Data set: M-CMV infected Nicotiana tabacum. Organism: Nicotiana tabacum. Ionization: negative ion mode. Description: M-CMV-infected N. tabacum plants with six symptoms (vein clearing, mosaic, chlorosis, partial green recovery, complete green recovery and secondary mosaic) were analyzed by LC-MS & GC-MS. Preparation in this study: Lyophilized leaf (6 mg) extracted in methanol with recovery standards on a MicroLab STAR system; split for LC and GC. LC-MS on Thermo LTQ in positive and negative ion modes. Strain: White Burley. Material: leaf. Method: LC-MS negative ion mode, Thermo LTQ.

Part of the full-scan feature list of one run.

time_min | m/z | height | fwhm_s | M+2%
4.25 | 819.4 | 1.6e3 | 3 | -
4.25 | 263.2 | 1.3e3 | 3 | -
4.26 | 223.1 | 8.7e3 | 2 | -
4.26 | 603.3 | 6.8e3 | 2 | -
4.26 | 403.3 | 5.1e3 | 2 | -
4.26 | 617.4 | 4.5e3 | 2 | -
4.26 | 195.1 | 1.8e3 | 2 | -
4.26 | 491.2 | 1.5e3 | 5 | -
4.26 | 435.4 | 1.4e3 | 3 | -
4.26 | 273.0 | 1.3e3 | 5 | -
4.26 | 627.4 | 1.1e3 | 8 | -
4.26 | 664.4 | 1.0e3 | 5 | -
4.27 | 346.3 | 3.1e3 | 3 | -
4.27 | 236.2 | 3.1e3 | 2 | -
4.27 | 326.4 | 2.7e3 | 3 | -
4.27 | 349.2 | 2.7e3 | 3 | -
4.27 | 356.4 | 2.1e3 | 6 | -
4.27 | 363.2 | 1.7e3 | 3 | -
4.27 | 347.3 | 1.4e3 | 3 | -
4.27 | 833.4 | 1.4e3 | 7 | -
4.27 | 455.2 | 1.3e3 | 8 | -
4.28 | 173.1 | 8.0e3 | 2 | -
4.28 | 821.3 | 5.7e3 | 2 | 22
4.28 | 310.3 | 3.0e3 | 2 | -
4.28 | 411.3 | 1.4e3 | 3 | -
4.28 | 293.0 | 1.2e3 | 7 | -
4.28 | 654.7 | 1.0e3 | 3 | -
4.28 | 312.3 | 9.0e3 | 2 | -
4.28 | 835.5 | 8.9e3 | 2 | 14
4.28 | 551.2 | 4.6e3 | 1 | 14
4.28 | 616.2 | 1.2e3 | 6 | -
4.28 | 587.3 | 9.8e2 | 6 | -
4.29 | 449.2 | 6.3e3 | 4 | -
4.29 | 153.1 | 3.7e3 | 4 | -
4.29 | 501.0 | 2.3e3 | 1 | -
4.29 | 351.3 | 2.1e3 | 4 | -
4.29 | 510.3 | 2.0e3 | 1 | -
4.29 | 438.3 | 1.3e3 | 9 | -
4.30 | 618.5 | 3.3e3 | 2 | -
4.30 | 523.4 | 1.4e3 | 3 | -
4.30 | 525.2 | 1.0e3 | 4 | -
4.31 | 485.0 | 4.8e3 | 2 | -
4.31 | 451.4 | 3.1e3 | 2 | 20
4.31 | 480.3 | 1.2e3 | 3 | -
4.31 | 510.7 | 1.1e3 | 5 | -
4.31 | 389.1 | 1.0e3 | 8 | -
4.32 | 281.2 | 7.7e3 | 3 | -
4.32 | 321.2 | 3.4e3 | 3 | -
4.32 | 967.4 | 2.2e3 | 2 | -
4.32 | 824.3 | 1.1e3 | 3 | -
4.32 | 631.1 | 1.1e3 | 3 | -
4.32 | 325.3 | 8.1e3 | 3 | -
4.32 | 395.3 | 2.9e3 | 2 | -
4.32 | 396.3 | 1.3e3 | 2 | -
4.32 | 385.2 | 1.0e3 | 14 | -
4.33 | 715.1 | 2.9e3 | 3 | -
4.33 | 438.9 | 2.7e3 | 3 | -
4.33 | 559.5 | 2.0e3 | 3 | -
4.33 | 344.4 | 1.3e3 | 7 | -
4.33 | 487.3 | 1.0e3 | 9 | -
4.33 | 777.6 | 1.0e3 | 5 | -
4.33 | 421.2 | 9.9e2 | 3 | -
4.34 | 471.2 | 4.2e3 | 3 | -
4.34 | 569.0 | 2.5e3 | 2 | -
4.34 | 383.1 | 2.4e3 | 2 | -
4.34 | 318.6 | 2.4e3 | 10 | -
4.34 | 470.4 | 2.1e3 | 2 | -
4.34 | 381.1 | 1.8e3 | 4 | -
4.34 | 441.2 | 1.5e3 | 2 | -
4.35 | 470.9 | 5.7e3 | 4 | -
4.35 | 373.3 | 2.4e3 | 2 | -
4.35 | 563.3 | 1.1e3 | 11 | -
4.35 | 374.3 | 1.0e3 | 5 | -
4.35 | 536.5 | 1.0e3 | 6 | -
4.35 | 387.1 | 9.9e2 | 28 | -
4.35 | 585.3 | 9.9e2 | 7 | -
4.36 | 257.0 | 2.3e3 | 3 | -
4.36 | 250.8 | 2.2e3 | 4 | -
4.36 | 567.1 | 1.1e3 | 7 | -
4.36 | 629.4 | 1.1e3 | 3 | -
4.36 | 83.0 | 6.8e3 | 127 | -
4.36 | 236.2 | 3.9e3 | 2 | -
4.36 | 445.3 | 3.2e3 | 3 | -
4.36 | 320.3 | 1.1e3 | 6 | -
4.36 | 465.3 | 1.0e3 | 7 | -
4.36 | 518.4 | 9.9e2 | 8 | -
4.37 | 318.0 | 2.5e3 | 3 | -
4.37 | 334.4 | 1.3e3 | 6 | -
4.37 | 429.2 | 1.1e3 | 7 | -
4.38 | 323.2 | 3.4e3 | 2 | -
4.38 | 483.3 | 1.3e3 | 6 | -
4.38 | 371.2 | 1.2e3 | 3 | -
4.39 | 372.3 | 1.3e3 | 4 | -
4.39 | 723.1 | 1.1e3 | 2 | -
4.39 | 534.3 | 1.1e3 | 12 | -
4.39 | 358.2 | 9.9e2 | 7 | -
4.40 | 658.4 | 3.3e3 | 4 | -
4.40 | 561.4 | 2.0e3 | 2 | -
4.40 | 412.5 | 1.3e3 | 8 | -
4.40 | 351.3 | 9.1e3 | 2 | -
